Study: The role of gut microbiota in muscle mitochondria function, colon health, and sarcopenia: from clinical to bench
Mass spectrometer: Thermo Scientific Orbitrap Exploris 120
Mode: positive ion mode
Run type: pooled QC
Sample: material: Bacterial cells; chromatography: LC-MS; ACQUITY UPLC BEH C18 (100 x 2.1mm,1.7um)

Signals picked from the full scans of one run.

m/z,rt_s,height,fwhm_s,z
173.1,195,2.4e6,5,-
430.2,195,2.1e6,4,-
691.3,195,1.1e6,2,1
248.1,195,8.1e5,4,-
270.1,195,7.7e5,2,-
470.2,195,7.4e5,4,-
337.2,195,7.4e5,4,-
120.1,195,6.9e5,3,-
253.1,195,6.2e5,2,-
310.1,195,5.6e5,5,-
104.1,195,5.2e5,3,-
653.4,195,5.1e5,3,-
167.1,195,4.8e5,3,-
461.3,195,4.4e5,3,-
306.0,195,4.5e6,3,1
262.1,195,3.5e6,3,-
277.1,195,2.8e6,3,-
300.1,195,2.5e6,3,-
215.1,195,2.4e6,5,-
593.2,195,2.2e6,3,-
452.2,195,2.1e6,3,-
131.1,195,1.6e6,3,-
414.2,195,1.3e6,3,1
174.1,195,1.2e6,6,-
315.0,195,1.1e6,2,-
272.1,195,1.0e6,9,-
366.2,195,8.7e5,3,-
344.0,195,8.6e5,3,-
433.2,195,8.1e5,3,-
244.1,195,7.5e5,3,-
157.1,195,7.4e5,3,-
660.9,195,7.0e5,3,1
225.1,195,6.5e5,3,-
562.3,195,6.4e5,3,-
679.9,195,5.6e5,3,-
624.3,195,5.1e5,3,-
680.4,195,5.0e5,3,-
438.2,195,4.8e5,7,-
112.1,195,4.6e5,3,1
346.1,196,6.5e6,3,-
326.2,196,2.6e6,7,-
84.3,196,2.2e6,4,-
780.4,196,2.2e6,4,1
88.5,196,1.5e6,3,-
257.2,196,1.1e6,3,-
84.4,196,8.5e5,3,-
148.1,196,7.9e5,3,-
384.0,196,5.9e5,3,-
726.4,196,4.7e5,5,-
529.2,197,1.6e6,4,1
202.1,197,1.4e6,4,-
84.1,197,9.4e5,5,-
799.4,197,1.7e6,5,-
472.2,197,1.2e6,3,-
510.2,197,5.3e5,3,-
592.3,197,5.2e5,3,-
1025.6,198,6.8e6,4,1
1063.5,198,1.8e6,5,1
608.3,198,1.4e6,5,1
835.4,198,1.0e6,3,1
528.3,198,9.3e5,6,-
795.4,199,1.5e6,3,-
431.2,199,1.5e6,3,1
381.2,199,9.0e5,5,-
102.1,199,8.2e5,4,-
459.3,199,4.6e5,3,-
359.3,199,5.4e6,3,-
594.3,199,4.7e6,3,1
296.1,199,3.2e6,3,-
209.1,199,1.8e6,5,1
241.1,199,1.2e6,3,-
686.4,199,1.2e6,5,1
435.2,199,1.0e6,3,-
509.2,199,1.0e6,3,-
240.1,199,8.9e5,3,-
557.3,199,8.2e5,3,1
393.2,199,7.4e5,3,-
366.2,199,6.4e5,3,-
524.2,199,5.3e5,3,-
338.1,199,5.0e5,5,-
518.2,199,4.3e5,3,-
124.1,199,4.3e5,5,-
285.1,199,4.3e5,3,-
575.3,200,3.9e6,3,1
440.2,200,3.8e6,4,1
329.2,200,3.4e6,4,1
239.1,200,1.8e6,3,-
582.3,200,1.6e6,3,-
620.3,200,1.6e6,5,1
194.1,200,1.2e6,4,-
478.2,200,8.7e5,4,1
305.1,200,8.4e5,3,-
383.2,200,7.9e5,5,-
423.2,200,6.6e5,4,1
613.2,200,6.2e5,3,-
144.1,200,6.1e5,3,-
302.2,200,5.9e5,3,-
417.2,200,5.2e5,5,-
134.1,200,5.2e5,3,-
717.3,200,5.1e5,3,-
578.3,200,5.0e5,4,-
314.2,200,4.8e5,7,-
710.4,200,4.5e5,5,-
188.1,201,5.9e6,3,-
360.2,201,4.8e6,3,1
262.1,201,3.8e6,4,1
343.2,201,3.3e6,4,1
644.3,201,3.1e6,3,1
216.1,201,2.8e6,3,-
143.1,201,2.7e6,3,-
738.4,201,2.5e6,3,1
867.4,201,2.0e6,3,1
829.4,201,1.8e6,3,1
195.1,201,1.5e6,3,-
619.3,201,1.4e6,3,-
646.4,201,1.3e6,3,1
213.1,201,1.3e6,3,1
566.2,201,1.3e6,3,-
559.3,201,1.3e6,3,1
328.1,201,1.2e6,5,-
337.2,201,1.2e6,3,-
691.3,201,1.2e6,3,1
653.4,201,1.2e6,3,1
218.1,201,1.2e6,6,1
445.2,201,1.1e6,3,-
1036.6,201,1.0e6,3,-
168.1,201,9.9e5,5,-
295.2,201,9.4e5,5,-
367.1,201,9.2e5,4,-
373.3,201,8.8e5,3,-
859.4,201,8.7e5,5,1
278.1,201,7.8e5,3,-
190.1,201,7.3e5,3,-
286.2,201,7.0e5,3,-
377.2,201,6.8e5,3,-
291.1,201,6.7e5,4,-
1037.1,201,5.7e5,3,-
271.1,201,5.5e5,3,-
451.2,201,5.3e5,3,-
736.4,201,5.3e5,3,-
434.2,201,5.3e5,3,-
175.1,201,5.2e5,6,-
128.1,201,5.1e5,37,-
157.1,201,4.7e5,3,-
319.2,201,4.5e5,4,-
898.4,201,4.5e5,2,-
453.2,201,4.5e5,4,-
342.2,201,4.5e5,3,-
447.2,201,4.4e5,5,-
1055.1,201,4.3e5,3,1
513.2,201,3.5e6,3,1
408.2,201,2.6e6,3,1
711.4,201,2.5e6,3,1
283.1,201,2.2e6,3,1
711.9,201,2.0e6,3,-
346.2,201,1.9e6,5,-
81.2,201,1.8e6,3,-
189.1,201,1.7e6,4,-
583.3,201,1.4e6,3,1
698.3,201,1.2e6,3,1
764.4,201,7.7e5,4,-
859.3,201,7.5e5,3,1
756.4,201,7.3e5,3,1
81.3,201,6.9e5,3,-
229.2,201,6.8e5,4,-
534.3,201,6.4e5,3,1
456.3,201,6.2e5,3,-
662.3,201,5.6e5,5,-
612.3,201,4.9e5,3,-
697.3,202,3.4e6,3,1
545.3,202,2.4e6,3,1
766.9,202,1.6e6,3,1
767.4,202,1.4e6,3,1
244.1,202,1.2e6,4,-
752.9,202,1.1e6,4,1
547.2,202,9.1e5,3,1
237.1,202,7.5e5,3,-
709.3,202,5.3e5,3,-
681.3,203,4.6e6,3,1
501.3,203,4.2e6,3,1
821.4,203,3.1e6,3,1
523.2,203,1.9e6,3,-
752.3,203,1.6e6,3,1
722.4,203,1.3e6,3,-
253.1,203,1.2e6,5,-
405.2,203,8.5e5,3,1
567.3,203,7.2e5,3,-
777.9,203,6.8e5,3,-
1047.6,203,4.8e5,3,-
610.3,203,4.5e5,3,-
1047.1,203,4.4e5,2,-
843.4,203,4.9e6,3,1
320.2,203,2.5e6,2,-
230.2,203,2.2e6,3,-
235.0,203,7.6e5,3,-
257.1,203,6.7e5,2,-
316.1,203,4.9e5,6,-
323.1,203,4.7e5,3,-
776.3,204,1.4e6,3,1
798.3,204,1.4e6,3,1
887.4,204,1.3e6,3,-
316.9,204,1.2e6,3,-
865.4,204,1.1e6,3,-
247.0,204,8.6e5,4,-
413.0,204,6.7e5,3,-
725.2,204,5.6e5,3,-
225.0,205,5.2e6,3,-
389.0,205,1.4e6,3,-
285.0,205,1.2e6,9,-
491.1,205,7.0e6,3,-
790.0,205,6.7e6,4,1
245.0,205,6.3e6,3,-
409.1,205,5.6e6,3,-
322.0,205,5.4e6,4,-
655.1,205,5.2e6,3,-
256.0,205,4.8e6,3,-
404.0,205,4.3e6,3,-
737.1,205,4.2e6,2,-
486.0,205,4.2e6,3,-
582.5,205,4.1e6,3,-
872.0,205,4.0e6,4,-
954.0,205,2.3e6,3,-
705.5,205,2.2e6,4,-
983.1,205,1.6e6,2,-
553.5,205,1.6e6,4,-
638.0,205,1.6e6,5,-
816.5,205,1.5e6,3,-
734.5,205,1.5e6,5,-
652.5,205,1.2e6,3,-
775.5,205,1.0e6,3,-
512.5,205,8.3e5,3,-
420.0,205,8.1e5,3,-
898.5,205,7.8e5,5,-
735.0,205,7.2e5,4,-
729.5,205,6.9e5,4,-
553.1,205,6.4e5,5,-
531.0,205,6.0e5,5,-
708.5,205,5.9e5,4,-
541.5,207,1.8e6,4,-
1089.0,207,1.6e6,3,-
802.0,207,1.6e6,4,1
1036.1,207,1.5e6,5,1
884.0,207,1.3e6,3,-
799.5,207,1.2e6,5,-
583.0,207,1.0e6,5,-
635.5,207,1.0e6,5,-
665.0,207,8.4e5,4,-
966.0,207,7.6e5,3,-
684.4,207,7.6e5,5,-
829.0,207,7.0e5,5,-
963.5,207,6.0e5,3,-
770.5,207,5.5e5,3,-
966.5,207,5.3e5,4,-
650.0,207,6.5e6,5,1
732.0,207,5.2e6,5,1
527.0,207,5.2e6,3,1
609.0,207,4.8e6,3,1
1007.0,207,4.5e6,3,1
814.0,207,3.9e6,5,1
691.0,207,3.8e6,3,1
949.0,207,3.7e6,3,1
773.0,207,3.5e6,4,1
580.0,207,3.2e6,4,-
691.5,207,3.2e6,3,-
650.5,207,3.0e6,3,-
662.0,207,2.9e6,3,-
744.0,207,2.8e6,3,1
826.0,207,2.7e6,3,1
664.5,207,2.3e6,4,1
814.5,207,2.1e6,4,-
896.0,207,2.1e6,5,1
473.0,207,1.9e6,5,-
855.0,207,1.9e6,3,1
855.5,207,1.8e6,4,-
908.0,207,1.8e6,3,1
761.5,207,1.8e6,4,-
756.0,207,1.7e6,5,-
340.0,207,1.6e6,3,-
720.0,207,1.6e6,4,1
978.0,207,1.6e6,4,1
746.5,207,1.6e6,3,-
884.5,207,1.6e6,3,-
787.5,207,1.5e6,3,-
890.9,207,1.5e6,4,1
843.5,207,1.5e6,3,-
706.4,207,1.4e6,3,1
802.5,207,1.4e6,3,-
580.5,207,1.4e6,4,-
75.4,207,1.4e6,3,-
937.0,207,1.4e6,3,-
896.5,207,1.4e6,4,-
674.0,207,1.3e6,3,-
1031.0,207,1.3e6,3,-
786.4,207,1.3e6,4,-
838.0,207,1.3e6,5,-
255.0,207,1.1e6,5,-
632.9,207,1.1e6,5,-
937.5,207,1.1e6,2,-
136.0,207,1.0e6,3,-
972.9,207,9.9e5,5,-
638.5,207,9.7e5,3,-
717.5,207,9.7e5,4,-
879.0,207,9.7e5,3,-
756.4,207,9.5e5,5,-
728.4,207,8.9e5,4,-
788.0,207,8.9e5,3,-
685.1,207,8.8e5,4,1
873.0,207,8.6e5,4,-
908.5,207,8.6e5,4,-
706.0,207,8.6e5,2,-
831.5,207,8.3e5,3,-
790.5,207,8.3e5,3,-
767.1,207,8.1e5,3,1
747.0,207,8.0e5,4,-
961.0,207,7.4e5,3,-
920.0,207,7.1e5,4,-
955.0,207,7.1e5,5,-
1066.1,207,6.8e5,4,-
612.0,207,6.7e5,6,-
636.0,207,6.4e5,4,-
800.0,207,5.6e5,6,-
78.1,207,5.5e5,5,-
771.0,207,5.3e5,5,-
913.5,207,4.8e5,5,-
893.5,207,4.7e5,3,-
978.5,207,4.6e5,3,-
656.0,208,6.9e6,3,-
738.0,208,5.1e6,3,1
176.0,208,4.5e6,3,-
568.5,208,3.0e6,4,-
726.9,208,2.9e6,5,1
820.1,208,2.9e6,3,-
732.5,208,2.7e6,3,-
609.5,208,2.6e6,5,-
644.9,208,2.5e6,5,-
597.5,208,2.3e6,3,-
154.1,208,2.3e6,3,-
679.5,208,2.2e6,3,1
808.9,208,2.2e6,5,-
226.1,208,2.2e6,9,-
773.5,208,2.0e6,4,1
720.5,208,1.9e6,3,-
556.5,208,1.9e6,3,-
498.0,208,1.9e6,3,-
902.1,208,1.9e6,3,-
744.5,208,1.8e6,3,-
579.0,208,1.6e6,6,-
826.5,208,1.6e6,3,-
715.0,208,1.5e6,4,-
527.5,208,1.4e6,5,-
703.4,208,1.3e6,6,-
785.5,208,1.2e6,5,-
391.0,208,1.2e6,5,-
662.5,208,1.2e6,5,-
550.9,208,1.2e6,4,1
984.1,208,1.2e6,3,-
376.0,208,1.1e6,6,1
621.5,208,1.1e6,3,-
592.0,208,1.0e6,6,-
796.9,208,9.6e5,5,-
949.5,208,9.5e5,4,-
674.5,208,8.8e5,3,-
715.5,208,8.2e5,3,-
867.5,208,7.9e5,4,-
504.0,208,7.8e5,3,-
514.0,208,6.7e5,3,-
920.5,208,6.6e5,3,-
775.4,208,6.4e5,5,1
797.2,208,6.3e5,5,-
879.5,208,6.0e5,2,-
661.0,208,6.0e5,3,-
990.5,208,5.6e5,5,-
1084.0,208,4.6e5,3,-
497.0,209,2.1e6,5,-
562.9,209,1.9e6,6,-
268.0,209,1.5e6,3,-
74.1,209,1.3e6,3,-
551.1,209,1.2e6,3,1
286.0,209,1.1e6,3,-
539.5,209,1.1e6,3,-
145.0,209,9.8e5,6,-
509.9,209,9.4e5,8,-
487.1,209,6.8e5,6,-
838.4,209,6.5e5,5,-
242.0,209,5.5e5,3,-
120.1,209,5.3e6,9,-
333.0,209,2.7e6,5,-
398.9,209,2.1e6,5,-
480.9,209,1.9e6,5,-
240.1,209,1.8e6,3,-
415.0,209,1.6e6,5,1
102.1,209,1.3e6,12,-
218.1,209,1.2e6,2,-
392.0,209,6.2e5,3,-
750.9,209,5.1e5,4,-
521.9,209,5.1e5,4,-
250.9,210,3.0e6,5,-
266.1,210,1.6e6,2,-
372.2,210,1.3e6,2,-
250.1,210,1.0e6,3,-
